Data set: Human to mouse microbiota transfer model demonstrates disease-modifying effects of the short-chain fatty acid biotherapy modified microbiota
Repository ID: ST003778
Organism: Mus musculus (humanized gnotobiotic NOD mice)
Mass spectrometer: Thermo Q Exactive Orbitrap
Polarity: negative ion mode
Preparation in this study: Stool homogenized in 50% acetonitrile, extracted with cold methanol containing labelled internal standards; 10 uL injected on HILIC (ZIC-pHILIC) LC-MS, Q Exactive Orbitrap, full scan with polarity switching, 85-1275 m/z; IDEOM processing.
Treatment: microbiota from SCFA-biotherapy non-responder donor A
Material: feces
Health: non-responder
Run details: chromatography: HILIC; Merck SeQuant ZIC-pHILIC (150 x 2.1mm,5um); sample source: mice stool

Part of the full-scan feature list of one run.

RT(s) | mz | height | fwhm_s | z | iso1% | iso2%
1026 | 357.101 | 2.5e5 | 17 | - | - | -
1028 | 713.473 | 6.2e5 | 126 | 1 | 44 | -
1029 | 335.158 | 2.8e5 | 23 | - | - | -
1029 | 419.177 | 3.2e5 | 24 | - | - | -
1029 | 438.125 | 3.1e5 | 25 | - | - | -
1030 | 665.214 | 1.8e6 | 32 | 1 | 28 | 9
1030 | 450.209 | 1.8e6 | 20 | - | - | -
1030 | 291.156 | 9.9e5 | 14 | 1 | 13 | -
1030 | 400.147 | 4.1e5 | 17 | - | - | -
1031 | 388.183 | 2.4e5 | 42 | - | - | -
1032 | 389.167 | 9.0e5 | 20 | - | - | -
1032 | 322.078 | 8.7e5 | 17 | 1 | 18 | -
1032 | 797.256 | 3.9e5 | 34 | 1 | 39 | -
1033 | 515.125 | 3.3e5 | 38 | - | - | -
1034 | 191.020 | 4.2e5 | 17 | - | - | -
1034 | 380.077 | 3.6e5 | 18 | - | - | -
1034 | 220.094 | 2.4e5 | 13 | - | - | -
1035 | 451.191 | 1.1e6 | 39 | - | - | -
1035 | 325.107 | 3.3e5 | 14 | 1 | 21 | -
1036 | 96.970 | 5.3e5 | 11 | - | - | -
1038 | 452.194 | 2.7e5 | 39 | - | - | -
1040 | 289.093 | 2.6e6 | 25 | 1 | 13 | 3
1041 | 827.267 | 9.3e5 | 32 | 1 | 37 | -
1041 | 239.056 | 8.6e5 | 18 | 1 | 14 | -
1041 | 423.198 | 3.0e5 | 17 | - | - | -
1043 | 275.136 | 3.8e5 | 14 | - | - | -
1045 | 345.108 | 7.9e5 | 21 | - | - | -
1045 | 289.140 | 4.7e5 | 29 | - | - | -
1045 | 251.140 | 4.1e5 | 22 | - | - | -
1045 | 226.036 | 3.6e5 | 15 | - | - | -
1045 | 959.309 | 2.9e5 | 34 | - | - | -
1046 | 359.120 | 4.8e5 | 55 | - | - | -
1046 | 351.098 | 4.4e5 | 18 | 1 | 18 | -
1046 | 411.107 | 2.9e5 | 18 | 1 | 23 | -
1048 | 420.155 | 1.5e6 | 27 | 1 | 21 | 5
1048 | 398.193 | 3.6e5 | 15 | 1 | 26 | -
1048 | 419.064 | 2.4e5 | 18 | 1 | 19 | 22
1049 | 190.051 | 4.9e5 | 16 | 2 | 19 | -
1049 | 329.133 | 4.9e5 | 20 | - | - | -
1050 | 740.494 | 4.0e5 | 157 | - | - | -
